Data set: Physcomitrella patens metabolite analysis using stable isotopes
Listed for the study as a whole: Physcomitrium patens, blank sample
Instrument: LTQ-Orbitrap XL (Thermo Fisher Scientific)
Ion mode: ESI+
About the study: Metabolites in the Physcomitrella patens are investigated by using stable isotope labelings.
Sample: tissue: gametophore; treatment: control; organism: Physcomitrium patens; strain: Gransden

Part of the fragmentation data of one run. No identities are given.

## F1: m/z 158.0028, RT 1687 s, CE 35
strong (>30%): 117.030
medium (5-30%): 107.119

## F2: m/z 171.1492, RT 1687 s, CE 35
strong (>30%): 129.998 153.090
medium (5-30%): 85.000 109.068 125.072 148.120 156.157 161.899
weak (<5%): 58.064 150.156

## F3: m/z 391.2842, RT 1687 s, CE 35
strong (>30%): 149.099
medium (5-30%): 167.057 279.019
weak (<5%): 163.006 278.169 341.215 342.298 355.950 373.140

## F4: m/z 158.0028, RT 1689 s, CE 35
strong (>30%): 117.006
medium (5-30%): 107.030

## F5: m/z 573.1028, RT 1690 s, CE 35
strong (>30%): 395.147 421.139 437.112 447.084
weak (<5%): 405.052 406.276 419.118 531.207 537.075 555.049

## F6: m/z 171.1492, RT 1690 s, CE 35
strong (>30%): 130.021 153.084
medium (5-30%): 83.095 113.956 129.121 139.080 143.046 154.168 156.062 158.809

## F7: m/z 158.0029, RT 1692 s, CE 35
strong (>30%): 116.998
medium (5-30%): 107.059
weak (<5%): 114.065

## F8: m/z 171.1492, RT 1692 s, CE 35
strong (>30%): 130.046 153.161
medium (5-30%): 89.890 96.998 107.122 126.877 143.174 149.958 154.115 156.073

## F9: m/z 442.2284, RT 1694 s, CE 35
strong (>30%): 248.970 276.016 316.870 350.819 368.834
medium (5-30%): 247.036 275.204 294.032 354.143 424.255

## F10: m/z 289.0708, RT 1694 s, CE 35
strong (>30%): 153.050 163.071
medium (5-30%): 145.097 179.082 247.062 253.104 271.103
weak (<5%): 171.220 187.060 205.136

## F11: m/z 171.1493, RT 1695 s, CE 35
strong (>30%): 109.150 130.156 142.960
medium (5-30%): 95.128 113.069 125.096 134.983 147.968 150.073 154.137

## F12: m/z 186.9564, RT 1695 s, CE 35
strong (>30%): 145.958
medium (5-30%): 97.048 115.012 124.993 128.938 142.912 163.978
weak (<5%): 138.111 144.924 169.061

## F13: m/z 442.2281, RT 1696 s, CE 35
strong (>30%): 248.986 275.869 350.855 368.940
medium (5-30%): 247.007 275.159 293.995 316.998 350.117 354.115

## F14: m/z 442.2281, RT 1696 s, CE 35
strong (>30%): 248.940 249.950 275.847 351.166 351.945 369.275 370.045
medium (5-30%): 248.103 276.902 317.975

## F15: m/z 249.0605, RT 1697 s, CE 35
strong (>30%): 230.923
medium (5-30%): 127.090 172.978 213.039
weak (<5%): 115.060 145.044 189.120 203.210 221.071 229.291

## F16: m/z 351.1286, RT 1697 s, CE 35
strong (>30%): 201.142 333.206
medium (5-30%): 143.069 229.013 247.162 264.924 315.181
weak (<5%): 126.957 161.169 231.186

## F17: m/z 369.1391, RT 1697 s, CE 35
strong (>30%): 351.025
medium (5-30%): 143.182 201.094 247.079 332.981 350.365
weak (<5%): 219.138 264.922 327.235 349.174

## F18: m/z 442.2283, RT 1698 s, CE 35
strong (>30%): 249.113 275.942 350.900 368.790
medium (5-30%): 247.023 275.042 294.061 317.002 349.889 354.087

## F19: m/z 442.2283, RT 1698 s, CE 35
strong (>30%): 248.993 275.922 350.759 368.931
medium (5-30%): 247.049 248.270 275.083 316.776 351.912 368.188

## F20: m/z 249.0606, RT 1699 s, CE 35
strong (>30%): 230.925
medium (5-30%): 127.014 212.892
weak (<5%): 109.121 145.154 173.081 182.912 189.185 203.178 228.908

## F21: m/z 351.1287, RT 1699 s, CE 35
strong (>30%): 201.061 332.668 333.273
medium (5-30%): 143.136 228.995 247.110 307.081
weak (<5%): 115.014 231.049 315.016

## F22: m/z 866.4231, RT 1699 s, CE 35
strong (>30%): 805.253 821.187 830.364 847.437 848.425 849.153

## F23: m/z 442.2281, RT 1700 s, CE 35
strong (>30%): 248.870 275.869 316.825 350.928 368.878
medium (5-30%): 247.015 293.937 350.004 354.128 368.140

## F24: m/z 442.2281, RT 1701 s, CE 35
strong (>30%): 248.968 250.059 275.817 316.869 317.887 351.175 351.879 369.818
medium (5-30%): 247.061 248.131

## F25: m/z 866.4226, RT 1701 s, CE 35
strong (>30%): 671.386 738.220 822.418 848.401

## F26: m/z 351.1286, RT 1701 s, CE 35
strong (>30%): 201.110 333.111
medium (5-30%): 143.060 229.050 230.823 247.064 315.204
weak (<5%): 219.063 265.113 307.285

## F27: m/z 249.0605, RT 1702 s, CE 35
strong (>30%): 230.952
medium (5-30%): 127.103 213.140
weak (<5%): 145.095 173.092 183.083 191.223 203.112 204.954 221.220

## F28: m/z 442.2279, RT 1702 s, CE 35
strong (>30%): 248.967 275.877 350.813 368.872
medium (5-30%): 231.129 247.026 275.113 294.088 316.973 354.065

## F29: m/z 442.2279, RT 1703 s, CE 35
strong (>30%): 247.044 249.073 250.088 276.087 317.783 351.124 352.018 368.778 369.866 425.404

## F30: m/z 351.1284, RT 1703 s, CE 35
strong (>30%): 201.083 333.052
medium (5-30%): 143.085 229.112 247.058 264.848
weak (<5%): 147.057 231.045 307.197 315.113

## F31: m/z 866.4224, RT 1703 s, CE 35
strong (>30%): 464.146 821.527 847.837
medium (5-30%): 694.281 777.486 834.331

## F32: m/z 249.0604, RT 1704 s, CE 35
strong (>30%): 127.058 231.102
medium (5-30%): 212.880
weak (<5%): 109.008 145.136 183.075 203.044 205.261 221.067 228.893

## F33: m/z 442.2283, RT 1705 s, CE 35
strong (>30%): 249.061 275.943 316.838 350.837 368.758
medium (5-30%): 246.982 275.112 350.013 353.938 424.498

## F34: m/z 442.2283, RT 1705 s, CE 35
strong (>30%): 248.049 248.982 250.013 275.956 276.937 317.980 350.431 352.210 369.899 425.734

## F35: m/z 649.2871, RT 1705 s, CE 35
strong (>30%): 631.191
medium (5-30%): 603.309 617.213
weak (<5%): 398.166 482.289 494.340 512.233

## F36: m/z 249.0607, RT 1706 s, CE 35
strong (>30%): 230.952
medium (5-30%): 127.001 173.074 212.961
weak (<5%): 115.006 145.076 182.891 203.001 208.122 220.966

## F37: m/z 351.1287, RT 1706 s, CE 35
strong (>30%): 201.158 333.130
medium (5-30%): 143.158 229.153 239.230 247.055 264.817
weak (<5%): 146.883 231.140 307.088

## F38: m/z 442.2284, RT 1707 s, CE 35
strong (>30%): 249.039 275.869 350.861 368.810
medium (5-30%): 247.012 275.133 316.962 350.225 354.002 424.391

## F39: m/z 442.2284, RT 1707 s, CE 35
strong (>30%): 248.008 248.953 249.973 275.873 276.938 350.254 350.975 351.899 368.823 369.933

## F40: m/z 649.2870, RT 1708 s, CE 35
strong (>30%): 631.254
medium (5-30%): 603.272 617.202
weak (<5%): 398.282 482.169 494.327 512.206

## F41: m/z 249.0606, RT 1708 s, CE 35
strong (>30%): 230.941
medium (5-30%): 126.969 173.225 203.179 213.147
weak (<5%): 115.138 117.087 145.015 175.185 221.103

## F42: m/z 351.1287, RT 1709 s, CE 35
strong (>30%): 201.103 333.265
medium (5-30%): 143.186 229.260 247.265 307.070 315.244 323.301 332.388
weak (<5%): 195.143

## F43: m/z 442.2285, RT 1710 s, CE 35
strong (>30%): 248.841 276.018 316.845 350.845 368.711
medium (5-30%): 247.023 275.180 294.060 354.111 424.227

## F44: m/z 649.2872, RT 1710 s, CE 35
strong (>30%): 631.211
medium (5-30%): 603.411 617.239
weak (<5%): 398.295 482.221 494.336

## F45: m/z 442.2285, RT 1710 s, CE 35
strong (>30%): 248.177 249.111 250.027 276.040 277.052 317.993 350.830 351.814 368.818 369.857

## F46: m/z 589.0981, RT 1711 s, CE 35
strong (>30%): 421.090 437.177 463.164 571.079
medium (5-30%): 395.252 420.433
weak (<5%): 393.088 394.362 419.120

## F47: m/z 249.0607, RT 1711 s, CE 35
strong (>30%): 231.082
medium (5-30%): 115.042 116.997 123.102 127.148 191.134 193.169 203.107 208.057 213.110

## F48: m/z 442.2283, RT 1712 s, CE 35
strong (>30%): 249.078 275.836 317.000 350.940 368.739
medium (5-30%): 247.026 275.046 294.124 350.267 354.042

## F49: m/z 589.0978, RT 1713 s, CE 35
strong (>30%): 421.142 437.138 463.162 571.124
medium (5-30%): 395.256 420.383
weak (<5%): 394.370 419.090 435.204

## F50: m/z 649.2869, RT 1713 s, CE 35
strong (>30%): 631.187
medium (5-30%): 603.216 617.205
weak (<5%): 398.155 482.171 494.367 512.258

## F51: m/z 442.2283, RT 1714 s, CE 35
strong (>30%): 248.928 250.037 275.858 317.275 350.899 351.897 368.785 369.842 401.253 425.096

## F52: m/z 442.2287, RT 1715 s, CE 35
strong (>30%): 249.062 350.854 368.836
medium (5-30%): 176.834 247.027 275.976 294.064 316.882 368.051 424.135

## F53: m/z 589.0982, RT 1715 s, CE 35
strong (>30%): 421.226 437.127 463.135 571.135
medium (5-30%): 395.227 420.252
weak (<5%): 394.120 419.022

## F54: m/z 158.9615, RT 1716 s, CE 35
strong (>30%): 97.017
medium (5-30%): 114.940 117.058 118.016 129.043
weak (<5%): 101.035 107.093 131.079 138.148 141.045

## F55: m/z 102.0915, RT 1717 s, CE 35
strong (>30%): 85.107 99.047
medium (5-30%): 61.047
weak (<5%): 71.977 87.882

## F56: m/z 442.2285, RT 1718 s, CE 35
strong (>30%): 177.070 248.927 350.910 368.730 424.343
medium (5-30%): 230.982 246.977 275.931 316.927 349.863

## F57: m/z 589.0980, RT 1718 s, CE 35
strong (>30%): 421.102 437.076 463.060 571.151
medium (5-30%): 395.156
weak (<5%): 418.946

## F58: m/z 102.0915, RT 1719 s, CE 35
strong (>30%): 60.135 81.613 90.334
medium (5-30%): 74.138
weak (<5%): 85.155

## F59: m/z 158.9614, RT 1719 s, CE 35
strong (>30%): 97.033
medium (5-30%): 114.972 117.072 118.085 128.939
weak (<5%): 101.109 107.127 131.079 137.944

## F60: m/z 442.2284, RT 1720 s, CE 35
strong (>30%): 176.844 248.941 351.035 368.934 424.477
medium (5-30%): 176.130 350.422 368.069 423.036 423.768

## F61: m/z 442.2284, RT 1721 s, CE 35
strong (>30%): 176.918 177.950 249.070 351.018 352.046 401.373 424.922 425.724
medium (5-30%): 250.010 317.027

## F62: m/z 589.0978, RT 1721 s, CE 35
strong (>30%): 421.135 437.115 463.149 571.190
medium (5-30%): 395.184
weak (<5%): 394.086 411.184 420.173

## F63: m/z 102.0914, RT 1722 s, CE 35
strong (>30%): 98.977
medium (5-30%): 57.997 68.982 69.957

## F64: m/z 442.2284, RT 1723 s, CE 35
strong (>30%): 176.894 249.089 350.939 368.695 424.198
medium (5-30%): 176.028 231.035 316.907 367.773 422.661

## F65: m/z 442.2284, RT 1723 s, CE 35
strong (>30%): 176.967 178.039 351.179 352.036 368.431 401.351 402.331 424.403 425.247
medium (5-30%): 249.080

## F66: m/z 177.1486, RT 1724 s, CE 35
strong (>30%): 133.076 149.107 159.136
medium (5-30%): 131.066 131.941 136.110 168.201
weak (<5%): 92.995 150.852 161.134

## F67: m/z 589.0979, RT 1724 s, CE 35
strong (>30%): 421.109 437.082 571.121
medium (5-30%): 395.069 411.182 463.080
weak (<5%): 420.104 453.211

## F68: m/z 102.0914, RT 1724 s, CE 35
strong (>30%): 60.132 81.638 90.433
medium (5-30%): 74.123
weak (<5%): 85.179

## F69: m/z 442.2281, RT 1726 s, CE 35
strong (>30%): 176.787 248.918 351.004 368.844 423.521 424.455
medium (5-30%): 231.057 317.039 350.373 368.098

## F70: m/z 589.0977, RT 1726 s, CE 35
strong (>30%): 571.172
medium (5-30%): 411.202 421.132 437.151 463.059
weak (<5%): 395.145 436.495 453.107

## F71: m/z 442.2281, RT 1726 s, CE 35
strong (>30%): 177.072 248.827 352.076 369.050 401.366 425.229
medium (5-30%): 177.972 250.086 351.005 369.934

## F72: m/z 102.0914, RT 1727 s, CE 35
strong (>30%): 81.636 90.480
medium (5-30%): 60.132 89.806
weak (<5%): 74.138 85.175

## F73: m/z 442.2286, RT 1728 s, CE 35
strong (>30%): 249.044 351.060 368.758 424.362
medium (5-30%): 175.912 350.352 368.041 401.302 422.309 423.314

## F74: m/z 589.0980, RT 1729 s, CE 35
strong (>30%): 571.082
medium (5-30%): 411.232 421.070 437.164
weak (<5%): 395.286 436.207 453.179 462.111 463.148

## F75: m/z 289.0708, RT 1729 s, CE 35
strong (>30%): 153.101 163.064
medium (5-30%): 145.122 179.068 253.177 271.131
weak (<5%): 161.198 187.146 205.140 247.133

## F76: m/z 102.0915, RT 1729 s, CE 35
strong (>30%): 89.912
weak (<5%): 55.975 71.034

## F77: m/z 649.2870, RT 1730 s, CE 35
strong (>30%): 631.358
medium (5-30%): 482.187 603.293 617.288
weak (<5%): 398.139 480.044 494.315 512.150

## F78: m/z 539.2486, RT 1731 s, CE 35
strong (>30%): 189.159 197.123 207.170 273.129 291.107 455.194
medium (5-30%): 179.104 456.204 481.218 521.060

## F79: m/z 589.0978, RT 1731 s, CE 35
strong (>30%): 571.111
medium (5-30%): 411.099 437.132
weak (<5%): 421.113 436.357 453.172 462.172 463.236

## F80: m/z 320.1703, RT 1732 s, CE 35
strong (>30%): 264.055
medium (5-30%): 230.143
weak (<5%): 148.170 247.963

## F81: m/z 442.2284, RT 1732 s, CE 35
strong (>30%): 249.077 350.834 368.839 401.316 423.661 424.689
medium (5-30%): 276.298 316.763 354.025 419.122

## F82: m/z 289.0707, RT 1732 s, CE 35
strong (>30%): 153.059 163.060
medium (5-30%): 145.149 179.055 253.169 271.122
weak (<5%): 161.202 187.054 205.132 247.116

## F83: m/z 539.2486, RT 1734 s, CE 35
strong (>30%): 189.170 197.122 207.160 273.153 291.145 455.181
medium (5-30%): 179.167 208.210 456.178 521.159

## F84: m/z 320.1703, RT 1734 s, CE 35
strong (>30%): 264.075
medium (5-30%): 230.074
weak (<5%): 148.150 248.143

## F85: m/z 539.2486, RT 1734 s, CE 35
strong (>30%): 189.169 197.128 207.152 273.150 291.109 455.173 456.181
medium (5-30%): 208.174 274.111 521.210

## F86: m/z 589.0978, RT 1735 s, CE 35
strong (>30%): 571.138
medium (5-30%): 411.171 437.149
weak (<5%): 421.037 436.256 453.153 462.149 463.225

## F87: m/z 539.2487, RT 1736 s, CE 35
strong (>30%): 189.140 197.107 207.175 273.156 291.109 455.218
medium (5-30%): 179.193 208.255 456.314 521.111

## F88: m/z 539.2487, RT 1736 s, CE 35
strong (>30%): 189.139 197.141 207.223 208.210 273.158 291.099 455.183 456.242
medium (5-30%): 198.147 274.236

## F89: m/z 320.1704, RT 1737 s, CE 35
strong (>30%): 264.077
medium (5-30%): 230.108
weak (<5%): 148.057

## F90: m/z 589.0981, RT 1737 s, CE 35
strong (>30%): 571.126
medium (5-30%): 411.116 437.171
weak (<5%): 421.069 436.293 453.111 462.103 463.150

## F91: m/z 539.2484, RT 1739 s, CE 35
strong (>30%): 189.170 197.140 207.187 273.155 291.173 455.184
medium (5-30%): 208.197 456.285 481.256 521.125

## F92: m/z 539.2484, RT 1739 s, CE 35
strong (>30%): 189.231 197.137 207.157 208.141 273.188 291.120 455.136 456.323
medium (5-30%): 274.113 292.205

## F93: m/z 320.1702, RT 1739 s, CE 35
strong (>30%): 264.073
medium (5-30%): 230.067
weak (<5%): 248.084 278.945

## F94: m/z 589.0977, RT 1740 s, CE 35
strong (>30%): 571.134
medium (5-30%): 411.141 421.066 437.133
weak (<5%): 436.222 453.107 462.296 463.201

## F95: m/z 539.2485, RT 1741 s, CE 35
strong (>30%): 189.130 197.139 207.132 273.146 291.107 455.180
medium (5-30%): 179.125 208.175 456.256 521.241

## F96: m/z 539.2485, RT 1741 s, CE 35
strong (>30%): 189.174 197.124 207.147 208.169 273.139 291.130 455.202 456.308
medium (5-30%): 274.218 292.237

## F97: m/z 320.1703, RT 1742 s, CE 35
strong (>30%): 264.100
medium (5-30%): 230.149
weak (<5%): 148.196 212.099 248.135 271.115 279.135 296.882 302.358

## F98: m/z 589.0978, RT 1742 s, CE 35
strong (>30%): 571.077
medium (5-30%): 411.116 421.222 437.180 463.156
weak (<5%): 395.077 436.174 453.221 462.119

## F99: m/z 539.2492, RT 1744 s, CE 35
strong (>30%): 189.214 197.129 207.185 273.171 291.117 455.256
medium (5-30%): 255.206 456.326 481.220 521.132

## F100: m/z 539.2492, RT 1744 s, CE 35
strong (>30%): 189.103 197.125 207.153 208.173 273.175 274.225 455.246 456.232
medium (5-30%): 190.227 198.086
